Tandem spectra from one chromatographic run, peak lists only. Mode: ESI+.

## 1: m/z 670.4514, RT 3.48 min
562.9620;100%
576.9765;45%
637.9420;38%
606.0350;35%
619.9493;34%
362.9591;31%
563.9596;22%
609.0079;21%
594.9126;19%
621.0770;18%
577.9492;17%
609.9847;17%
606.9608;16%
394.9612;16%
595.9223;15%
639.8975;9%
383.8656;8%
620.6782;7%

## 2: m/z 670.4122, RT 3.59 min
362.8184;100%
328.8343;78%
377.0539;73%
362.9844;48%
597.0527;48%
314.9694;48%
577.0220;46%
608.1058;44%
562.9677;43%
422.7720;40%
363.8655;40%
298.9904;29%
332.8345;29%
653.6568;26%
665.4289;24%
652.1455;24%
608.8663;23%
534.8658;21%

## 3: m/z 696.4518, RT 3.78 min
374.8934;100%
357.9298;26%
358.9565;14%
375.9582;14%
375.0386;14%
286.0487;11%
283.9510;10%
359.8566;9%
265.9036;8%
287.1201;7%
244.8725;7%
372.9742;6%
355.9242;6%
303.9846;6%
302.0453;5%
242.7853;5%
197.9278;4%
241.9174;4%

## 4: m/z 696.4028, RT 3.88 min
374.8810;100%
375.8354;48%
357.8848;22%
358.9023;19%
286.0105;15%
284.8033;13%
304.1455;13%
306.0665;12%
376.0011;12%
373.9496;11%
267.0076;10%
375.0173;10%
285.6978;10%
305.1046;9%
265.9177;9%
223.9150;9%
287.8236;9%
680.4512;8%

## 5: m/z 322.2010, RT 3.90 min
302.0699;100%
303.1028;68%
212.1469;62%
133.0442;40%
261.9279;31%
227.9910;26%
303.9276;22%
302.2505;13%
302.8640;12%
214.1427;6%

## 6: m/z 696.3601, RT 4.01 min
387.0536;100%
357.9188;73%
375.2131;50%
257.9287;44%
374.9534;38%
472.8988;36%
678.0374;36%
375.8810;34%
501.7718;34%
618.0849;30%
307.0218;30%
628.9280;29%
553.0527;29%
372.8343;27%
661.0535;26%
495.8650;25%
305.9589;25%
511.0040;23%

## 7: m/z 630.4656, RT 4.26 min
278.0302;100%
279.0016;33%
352.8889;24%
259.8951;15%
383.9284;12%
260.0604;11%
183.0259;9%
390.7412;9%
613.1468;8%
597.8969;8%
202.8968;7%
182.8343;7%
550.0231;6%
611.0748;5%
462.9909;5%
271.9594;5%
310.7717;5%
553.0853;5%

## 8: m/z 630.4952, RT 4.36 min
278.0249;100%
279.0333;46%
571.3343;25%
612.2097;25%
268.9843;24%
200.9281;23%
613.0226;21%
278.2276;20%
247.0842;19%
240.8969;18%
264.1157;17%
352.9421;16%
582.8655;16%
303.0531;15%
225.0218;15%
599.0222;15%
610.9932;14%
289.9905;14%

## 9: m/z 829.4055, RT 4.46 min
262.0531;100%
263.0647;14%
244.0790;12%

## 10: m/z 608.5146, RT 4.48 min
348.8823;100%
564.4084;12%
332.0074;11%
300.9266;10%
259.9334;10%
313.9207;10%
349.9892;10%
563.2262;9%
314.8460;9%
332.9647;9%
215.8572;8%
257.8429;7%
345.9166;7%
218.0797;7%
315.0792;7%
346.8676;5%
350.2587;5%
259.1317;4%

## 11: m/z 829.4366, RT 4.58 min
262.0231;100%
244.1104;23%
263.0070;15%
766.2106;6%
813.0618;5%
576.0219;5%
528.0533;4%
587.2403;4%
812.0844;4%
813.3629;4%
615.9907;4%
767.0225;4%
393.8655;3%
798.0644;3%

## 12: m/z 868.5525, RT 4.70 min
722.3996;100%
723.3674;67%
414.1245;42%
724.3793;23%
415.1151;19%
866.4635;11%
850.4705;6%
722.6564;6%
378.1240;5%
396.0367;5%
850.2789;5%
725.3369;3%

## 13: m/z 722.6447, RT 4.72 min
576.2734;100%
414.1847;55%
577.1376;38%
705.4736;19%
704.3627;18%
687.0353;18%
706.1422;14%
442.9565;13%
376.9418;13%
578.2827;13%
577.3515;12%
398.9507;12%
703.0878;11%
415.2247;9%
681.1472;9%
458.7909;9%
457.0005;9%
273.9592;8%

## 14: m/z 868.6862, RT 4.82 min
505.8956;100%
506.8671;89%
722.3617;28%
507.8829;28%
475.8856;25%
850.4221;25%
490.8858;24%
643.0801;18%
851.4423;17%
723.3800;15%
640.9036;11%
724.4923;10%
446.7975;9%
396.0766;9%
458.7696;8%
414.1198;8%
725.3851;7%
445.9576;6%

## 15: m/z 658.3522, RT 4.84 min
306.0575;100%
307.0439;23%
288.0779;12%
352.9277;9%
334.8640;7%
270.0715;4%
304.0646;3%
308.0826;3%

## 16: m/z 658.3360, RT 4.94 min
306.0754;100%
307.0652;20%
352.8900;14%
288.0555;13%
334.8809;8%
640.1838;7%
641.1994;7%
487.0948;6%
182.9284;5%
270.0956;4%
353.9214;3%
270.9070;3%
288.8859;3%
261.9660;3%

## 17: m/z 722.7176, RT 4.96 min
704.3475;100%
560.2341;77%
705.3785;52%
398.1552;39%
561.2037;30%
399.1151;13%
704.5792;9%
380.1233;6%
706.2673;6%
703.0954;6%
253.0919;5%
396.0590;4%
560.5722;3%

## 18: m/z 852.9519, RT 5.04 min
706.3593;100%
707.3730;67%
398.1106;22%
708.3950;15%
706.5698;14%
399.1089;13%
380.2056;4%

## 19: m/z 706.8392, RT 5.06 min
560.2323;100%
561.2092;45%
398.1534;38%
399.0916;10%
560.5916;8%
561.9926;6%
253.0217;4%
562.2698;3%

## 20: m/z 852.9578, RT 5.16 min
706.4142;100%
707.3868;81%
398.1480;25%
708.4000;21%
399.1565;12%
850.5229;5%
709.3884;3%

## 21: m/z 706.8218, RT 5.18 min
560.2833;100%
398.1186;43%
561.2480;41%
399.1729;11%
562.3323;9%
380.1599;9%
704.3787;7%
381.1087;4%

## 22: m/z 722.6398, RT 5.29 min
704.3647;100%
705.3624;33%
706.3031;13%
253.0516;4%
351.0175;4%
558.2618;4%

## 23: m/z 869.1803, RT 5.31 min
867.4996;100%
426.9398;64%
850.1145;58%
390.0118;44%
849.0881;42%
389.0974;39%
806.1162;35%
707.4409;35%
722.3564;34%
781.2421;31%
669.3345;29%
513.0525;28%
558.1468;26%
852.0014;26%
851.5166;26%
860.6783;26%
836.2517;25%
398.0802;22%

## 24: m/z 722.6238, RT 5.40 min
704.3069;100%
705.2707;72%
380.9211;47%
574.2429;31%
706.2503;27%
540.1470;24%
381.7729;21%
597.9594;21%
413.1497;20%
695.9681;20%
704.8805;20%
362.8098;19%
645.8686;19%
625.0845;18%
659.0793;17%
706.4243;16%
462.7722;15%
446.9285;15%

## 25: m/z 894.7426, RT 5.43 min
861.1857;100%
706.2993;84%
627.9847;74%
834.4779;61%
875.4393;55%
863.3687;53%
473.9280;39%
446.8357;36%
834.9936;36%
745.2404;36%
835.4639;35%
807.2728;33%
877.1617;33%
816.2095;33%
734.3779;32%
850.6479;32%
638.0217;31%
859.0815;31%

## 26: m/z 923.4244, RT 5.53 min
288.0561;100%
289.0160;34%
270.1110;14%
584.0537;4%
892.9941;4%
653.1780;4%
683.8134;4%

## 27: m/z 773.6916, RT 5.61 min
533.9301;100%
534.8861;13%
503.9374;11%
532.0122;8%

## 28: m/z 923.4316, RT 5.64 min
905.2432;100%
904.0455;92%
305.9632;81%
842.0999;73%
906.2042;65%
904.3444;55%
288.0888;55%
873.8602;54%
632.6197;52%
896.0530;47%
352.9288;47%
865.0220;44%
905.0125;43%
854.1792;43%
613.0891;41%
888.8039;41%
682.9037;39%
888.0388;37%

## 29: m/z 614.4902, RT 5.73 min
262.0822;100%
352.8766;19%
334.8683;17%
244.0368;13%
263.0493;12%
596.1953;9%
302.9376;8%
288.8323;6%
320.8694;5%
245.0439;5%
270.8724;4%
406.8970;4%
597.2076;4%
443.1446;4%
260.9526;3%
276.0839;3%
238.8630;3%
182.9618;3%

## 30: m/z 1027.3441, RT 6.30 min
514.1674;100%
515.0873;27%
306.1174;15%

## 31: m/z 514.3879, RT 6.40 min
306.0297;100%
304.0675;37%
307.0585;20%
209.0071;10%
305.0593;9%
288.0991;9%
286.0895;4%

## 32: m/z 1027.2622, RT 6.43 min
514.1244;100%
512.1489;39%
515.1105;27%
1007.4749;23%
858.0849;14%
1008.2771;13%
1009.3940;13%
306.0964;12%
989.2842;10%
967.3173;10%
968.4671;10%
964.4083;9%
964.0219;9%
749.0891;8%
719.2328;8%
786.8970;7%
943.2411;7%
547.0735;7%

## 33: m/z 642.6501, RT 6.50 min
290.0862;100%
272.1263;24%
291.0921;22%
352.9053;13%
182.9448;4%
353.8452;3%

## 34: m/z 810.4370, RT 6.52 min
484.8702;100%
498.1213;77%
499.0102;63%
793.1990;45%
792.1096;41%
248.8834;37%
466.9023;35%
261.9013;31%
792.3733;30%
467.9345;28%
602.1326;27%
569.9189;24%
779.2850;22%
389.0220;21%
234.8925;20%
389.8998;20%
598.0218;19%
737.3356;19%

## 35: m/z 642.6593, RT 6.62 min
290.0860;100%
272.1165;19%
352.9070;15%
291.0914;15%
624.1664;14%
334.9028;14%
434.0088;9%
471.1718;8%
610.2537;7%
302.9120;6%
273.2231;5%
182.9450;5%
288.0489;5%
626.1843;4%
288.9459;4%
292.0762;4%
470.0438;4%
349.0275;4%

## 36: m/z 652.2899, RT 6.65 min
306.0609;100%
208.9682;41%
514.1844;39%
278.0471;33%
346.9069;24%
307.0720;20%
515.0826;9%
190.9822;9%
288.1055;9%
347.8307;7%
374.9294;7%
279.1435;6%
260.0902;5%
632.2015;5%
348.0174;4%
356.9253;3%
285.9352;3%
342.8070;3%

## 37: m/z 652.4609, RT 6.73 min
306.0067;100%
278.0012;59%
514.1639;57%
208.9440;50%
446.0410;50%
346.8994;41%
304.9490;37%
607.2242;34%
290.0525;34%
288.0974;26%
307.0305;25%
634.9039;22%
272.0359;20%
190.8381;20%
634.2358;20%
262.0184;18%
358.9802;17%
304.1046;16%

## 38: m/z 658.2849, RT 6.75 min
290.8943;100%
640.2308;76%
318.8949;52%
368.8903;51%
214.9232;39%
334.9127;32%
290.0731;28%
350.8140;25%
450.0673;25%
367.8620;21%
626.2187;20%
229.0210;18%
286.8293;17%
203.0342;17%
451.0695;15%
461.9497;15%
486.1410;13%
629.1035;13%

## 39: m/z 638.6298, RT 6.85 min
262.0723;100%
290.0886;100%
550.2012;53%
348.8965;30%
272.0765;28%
291.0664;27%
551.1815;27%
244.0197;23%
263.0363;22%
376.8908;22%
622.1657;17%
349.8475;17%
344.8776;16%
273.2339;16%
288.9175;15%
430.2154;14%
345.9868;13%
577.1761;11%

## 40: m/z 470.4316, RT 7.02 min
262.0356;100%
208.9546;18%
263.0497;16%
244.0971;13%

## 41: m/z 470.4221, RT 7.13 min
262.0504;100%
263.0483;15%
208.9487;14%
244.0469;11%

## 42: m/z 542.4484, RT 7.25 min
334.0649;100%
335.1028;24%
306.0699;13%
316.1102;6%
208.9891;5%
317.1118;4%

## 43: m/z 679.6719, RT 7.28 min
290.0566;100%
306.0978;81%
208.9110;35%
272.1380;33%
374.8673;26%
291.0384;17%
288.0320;16%
304.1197;15%
334.0494;15%
661.1613;12%
220.8865;10%
348.0820;10%
494.8360;10%
498.0629;9%
330.8215;9%
303.8680;9%
356.8662;9%
513.1110;9%

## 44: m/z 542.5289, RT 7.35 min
334.0910;100%
306.0673;24%
335.0612;22%
316.0482;18%
208.9384;8%
209.9323;4%
290.1846;3%

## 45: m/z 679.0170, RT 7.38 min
208.9424;100%
416.8770;52%
262.0499;50%
290.0237;13%
263.0404;11%
417.8387;11%
272.0623;11%
306.0617;9%
264.0098;8%
471.9518;8%
659.9359;8%
304.0303;7%
209.8778;7%
661.2539;7%
374.8882;6%
191.0066;6%
388.8528;6%
659.0885;5%

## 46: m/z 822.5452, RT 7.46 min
614.2175;100%
596.2348;98%
597.2674;48%
615.2663;39%
560.9460;29%
804.3826;24%
526.1011;15%
468.9732;15%
598.1846;14%
290.0511;13%
236.8521;12%
306.0782;12%
805.2969;11%
790.2117;11%
262.0706;10%
616.2262;9%
302.9192;9%
536.2706;9%

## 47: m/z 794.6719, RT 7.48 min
586.1840;100%
587.1143;42%
554.1527;25%
778.3124;17%
776.2040;12%
762.2260;9%
777.2776;9%
584.9990;9%
748.1656;9%
775.3022;8%
533.0580;8%
777.0304;7%
306.1034;7%
635.1472;7%
585.2461;7%
347.0842;6%
495.9341;6%
568.0592;6%

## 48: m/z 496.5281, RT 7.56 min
288.0844;100%
289.0903;24%
208.9808;14%
270.0785;11%

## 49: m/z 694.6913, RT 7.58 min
208.9218;100%
416.9253;70%
209.9736;13%
417.8867;12%
278.0789;6%
485.9873;6%
190.9406;5%
487.1385;4%
652.2176;3%

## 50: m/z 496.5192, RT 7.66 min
288.0700;100%
289.0569;19%
208.9406;11%
270.0609;7%

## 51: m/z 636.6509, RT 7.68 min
262.0558;100%
374.9300;74%
428.0121;63%
263.0423;17%
342.9095;16%
244.0604;14%
375.9159;14%
290.0866;14%
429.0260;13%
332.9065;6%
208.8670;6%
193.0130;5%
348.8081;4%
430.1128;3%
272.0029;3%

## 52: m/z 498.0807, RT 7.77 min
290.0971;100%
291.1079;20%
208.9803;14%
272.1537;12%

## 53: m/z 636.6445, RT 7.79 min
262.0628;100%
374.9597;41%
342.7830;18%
348.8263;16%
263.0399;16%
347.8257;16%
427.9976;13%
288.0075;13%
346.8951;13%
429.0864;12%
290.1448;10%
271.1052;9%
461.9907;8%
536.7732;7%
495.9236;7%
244.0373;7%
376.0290;6%
503.8655;6%

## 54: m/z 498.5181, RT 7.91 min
290.0818;100%
291.0675;23%
208.9679;11%
272.1653;10%

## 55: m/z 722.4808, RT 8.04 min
416.8767;100%
208.9474;90%
417.8880;22%
290.0554;9%
209.9977;8%
220.9456;5%
303.9880;5%
412.9102;4%
306.1093;4%

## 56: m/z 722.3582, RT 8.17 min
416.8783;100%
208.9432;97%
514.1140;30%
417.8676;13%
290.0631;12%
209.9412;12%
515.1869;9%
416.3699;8%
306.0483;8%
288.1840;5%
272.0031;3%

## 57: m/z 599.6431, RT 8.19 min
260.0283;100%
353.9984;89%
351.9998;47%
190.0489;26%
261.0562;18%
295.9940;15%
353.0611;12%
355.0270;9%
278.0408;9%
191.0224;7%
297.0374;7%
333.9908;6%
241.9660;6%
240.0811;6%
176.1470;5%
295.0042;5%
581.1499;4%
337.0218;4%

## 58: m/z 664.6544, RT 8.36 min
290.0843;100%
374.9210;47%
456.0529;30%
272.1043;20%
291.1003;18%
342.8633;11%
375.9604;8%
457.0884;7%
332.9287;6%
248.0298;4%

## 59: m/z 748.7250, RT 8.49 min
486.9585;100%
208.9419;88%
470.0858;75%
262.0501;71%
704.2429;48%
416.8875;47%
705.2156;25%
263.0649;20%
487.9539;19%
244.0278;18%
266.9495;14%
457.9589;14%
686.2413;13%
471.1598;13%
384.8798;10%
731.2814;9%
706.3625;8%
456.8079;7%

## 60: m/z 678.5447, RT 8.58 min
416.9149;100%
384.9146;87%
342.8908;46%
262.0175;38%
385.9331;35%
208.9436;27%
244.1261;15%
417.9674;13%
343.8393;12%
301.0002;12%
282.9098;10%
263.0250;10%
234.9858;9%
470.1340;9%
661.8680;8%
283.9910;8%
417.4655;8%
366.9112;8%

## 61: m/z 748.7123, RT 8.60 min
276.9072;100%
704.2587;74%
277.9106;50%
705.1977;27%
686.1937;17%
208.9734;17%
470.1140;16%
262.0970;15%
486.9668;12%
416.9381;12%
687.2963;10%
412.8996;9%
731.2643;8%
470.9604;8%
730.2624;7%
705.3460;7%
485.7748;7%
220.9757;7%

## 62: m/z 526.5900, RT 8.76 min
318.1224;100%
290.1284;55%
319.1083;29%
291.1136;11%
208.9691;9%
300.1452;9%
237.0083;7%
272.1577;7%

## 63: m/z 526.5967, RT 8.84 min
318.1188;100%
290.1056;38%
319.1418;25%
300.1224;8%
272.1174;7%
291.0737;7%
208.9501;7%
236.9743;5%

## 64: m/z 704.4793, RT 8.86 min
416.9745;100%
384.8410;77%
288.0594;75%
317.9750;54%
208.9504;48%
374.9601;46%
414.8669;45%
342.8369;42%
417.8443;41%
498.1493;34%
385.8326;31%
290.0264;29%
686.2641;29%
496.1022;25%
685.3499;24%
443.9926;21%
636.3752;18%
667.3611;17%

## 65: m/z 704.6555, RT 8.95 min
208.9769;100%
416.8689;79%
290.0836;24%
417.8904;11%
206.9806;10%
209.9411;8%
272.1056;7%
498.1784;5%
291.0961;4%
288.0472;4%
414.8479;3%

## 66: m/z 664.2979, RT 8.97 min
318.1206;100%
208.9170;58%
526.1449;40%
346.8828;31%
300.1157;26%
319.1103;25%
374.8558;14%
527.3041;8%
220.9615;7%
190.9225;7%
209.8843;6%
648.3226;6%
289.9971;5%
320.0946;5%
523.1470;5%
498.3350;5%
607.2756;5%
539.1159;4%

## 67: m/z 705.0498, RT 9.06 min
416.9149;100%
384.8994;62%
290.1046;51%
342.9324;41%
208.9832;33%
374.9399;23%
498.1376;10%
417.8879;10%
272.0883;10%
324.9212;7%
300.9123;6%
209.9264;5%
366.9344;4%
282.9557;3%

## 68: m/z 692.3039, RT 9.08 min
208.9462;100%
290.0642;98%
272.0944;21%
402.8459;17%
291.0637;15%
195.0080;9%
209.9442;8%
370.9104;7%
220.9633;6%
510.1168;6%
498.0808;6%
190.9893;5%
403.8633;4%

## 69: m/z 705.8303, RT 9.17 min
416.8932;100%
384.8735;70%
290.0819;69%
342.8936;48%
208.9434;47%
234.9480;28%
374.9422;24%
417.9217;19%
524.1680;15%
385.8604;14%
272.0735;13%
291.0847;12%
498.1031;11%
525.1741;9%
343.8901;9%
375.9279;7%
300.9640;6%
366.9394;5%

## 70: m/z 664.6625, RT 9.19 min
208.9782;100%
374.8796;91%
290.1187;86%
498.1332;63%
375.8824;16%
499.1494;16%
291.0708;15%
272.1285;13%
209.9749;12%
190.9507;7%
500.1187;4%
470.1678;3%

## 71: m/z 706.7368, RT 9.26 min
416.8895;100%
208.9280;90%
417.8827;18%
209.9478;14%

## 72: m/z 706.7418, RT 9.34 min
208.9586;100%
416.8889;99%
417.8897;19%
209.9742;11%
290.0699;5%

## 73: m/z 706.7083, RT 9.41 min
416.8641;100%
208.9520;94%
417.9165;12%
209.9705;12%
416.1834;5%
444.9224;4%

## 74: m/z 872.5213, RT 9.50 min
583.0422;100%
374.9568;90%
541.0137;83%
664.2405;31%
584.0558;26%
375.9624;25%
342.9265;21%
499.0233;15%
542.0374;15%
665.2227;11%
551.0342;11%
300.9283;8%
666.2717;8%
290.1350;7%
855.3267;6%
332.9751;5%
523.0403;4%
585.0942;4%

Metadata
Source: Fungi
Instrument: amaZon X
Preparation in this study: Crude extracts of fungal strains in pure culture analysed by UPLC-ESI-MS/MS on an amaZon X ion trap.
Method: UPLC-ESI-MS/MS, amaZon X
Material: crude extract of pure fungal culture
Setting: root endosphere isolate
Dataset: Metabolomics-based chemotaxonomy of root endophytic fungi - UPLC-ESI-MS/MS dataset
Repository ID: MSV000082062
